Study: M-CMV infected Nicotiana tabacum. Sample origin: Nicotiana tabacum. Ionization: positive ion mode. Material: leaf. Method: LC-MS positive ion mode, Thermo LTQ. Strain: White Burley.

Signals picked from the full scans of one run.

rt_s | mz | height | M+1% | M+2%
1 | 154.8 | 4.1e5 | 6 | -
1 | 136.9 | 2.7e5 | - | -
1 | 151.0 | 1.7e5 | - | -
1 | 182.9 | 1.0e5 | - | -
1 | 165.0 | 9.5e4 | - | -
32 | 166.2 | 3.6e5 | - | -
32 | 180.2 | 1.6e5 | - | -
33 | 122.9 | 4.4e6 | 13 | 14
33 | 138.7 | 3.6e6 | 2 | 2
33 | 166.7 | 3.0e6 | 3 | -
33 | 150.9 | 1.8e6 | - | -
33 | 136.8 | 9.2e5 | - | -
33 | 146.1 | 7.7e5 | 14 | -
33 | 218.9 | 7.3e5 | 24 | 29
33 | 234.7 | 6.2e5 | 16 | 19
33 | 164.9 | 3.8e5 | - | -
33 | 184.7 | 3.4e5 | - | -
33 | 119.0 | 2.3e5 | - | -
33 | 232.8 | 2.1e5 | - | -
33 | 134.9 | 1.7e5 | - | -
33 | 248.8 | 1.4e5 | - | -
33 | 178.9 | 1.1e5 | - | -
33 | 89.1 | 7.5e4 | - | -
33 | 120.9 | 7.5e5 | - | -
33 | 152.9 | 6.2e5 | - | -
33 | 104.9 | 5.7e5 | 13 | 16
33 | 180.8 | 4.7e5 | - | -
33 | 152.0 | 3.8e5 | - | -
33 | 194.8 | 3.4e5 | - | -
33 | 133.0 | 1.5e5 | - | -
33 | 262.7 | 7.7e4 | - | -
33 | 246.9 | 6.8e4 | - | -
33 | 148.9 | 4.2e5 | - | -
33 | 156.7 | 2.4e5 | - | -
33 | 250.0 | 1.1e5 | - | -
34 | 250.7 | 2.5e5 | 15 | -
34 | 234.0 | 1.9e5 | - | -
34 | 184.0 | 1.4e5 | - | -
34 | 142.9 | 7.7e4 | - | -
34 | 164.2 | 7.5e4 | - | -
34 | 194.2 | 1.2e5 | - | -
35 | 186.9 | 7.1e4 | 23 | -
37 | 320.9 | 1.5e5 | 17 | -
37 | 337.0 | 1.0e5 | - | -
37 | 420.8 | 9.2e4 | - | -
37 | 404.9 | 9.2e4 | 20 | -
37 | 488.7 | 7.3e4 | - | -
37 | 504.8 | 6.5e4 | 25 | -
37 | 323.0 | 6.3e4 | - | -
38 | 376.8 | 1.1e5 | - | -
38 | 170.9 | 1.0e5 | - | -
38 | 290.9 | 8.1e5 | 5 | -
38 | 206.9 | 7.0e5 | 4 | 28
38 | 542.7 | 3.4e5 | - | -
38 | 374.8 | 3.1e5 | 12 | -
38 | 293.0 | 2.4e5 | 10 | 14
38 | 458.7 | 2.4e5 | 9 | -
38 | 460.8 | 1.3e5 | 10 | 15
38 | 544.8 | 1.3e5 | - | -
38 | 626.8 | 9.4e4 | - | -
38 | 710.6 | 7.4e4 | 34 | -
38 | 628.7 | 7.2e4 | 31 | -
39 | 168.8 | 6.7e5 | - | -
39 | 112.8 | 1.8e5 | - | -
39 | 280.9 | 1.6e5 | - | -
39 | 197.0 | 1.2e5 | - | -
39 | 364.8 | 1.2e5 | - | -
39 | 282.9 | 1.1e5 | - | -
39 | 448.9 | 9.9e4 | - | -
39 | 376.9 | 9.3e4 | - | -
39 | 534.8 | 8.4e4 | 26 | -
39 | 366.9 | 8.3e4 | - | -
39 | 616.7 | 8.0e4 | - | -
39 | 114.8 | 7.9e4 | - | -
39 | 450.7 | 7.3e4 | - | -
39 | 199.0 | 7.2e4 | - | -
39 | 618.8 | 6.5e4 | - | -
39 | 526.8 | 6.2e4 | - | -
39 | 139.8 | 4.6e5 | - | -
39 | 177.1 | 6.3e4 | - | -
39 | 240.9 | 2.5e5 | - | -
39 | 185.1 | 1.7e5 | - | -
39 | 325.3 | 8.5e4 | - | -
39 | 242.8 | 6.4e4 | - | -
40 | 134.0 | 3.1e5 | - | -
40 | 226.1 | 1.8e5 | 14 | 13
40 | 225.2 | 1.1e5 | - | -
40 | 104.0 | 3.0e6 | 6 | -
40 | 147.1 | 1.3e6 | - | -
41 | 170.0 | 4.6e5 | - | -
41 | 120.0 | 2.0e5 | 8 | 12
41 | 339.2 | 1.7e5 | 12 | 5
41 | 357.1 | 1.7e5 | 15 | -
41 | 187.2 | 9.6e4 | - | -
41 | 148.1 | 2.0e6 | 7 | -
41 | 202.1 | 1.3e5 | - | -
41 | 188.0 | 1.2e5 | - | -
42 | 205.1 | 7.6e5 | 9 | 4
42 | 204.2 | 1.2e5 | - | -
42 | 198.0 | 3.5e5 | 12 | 5
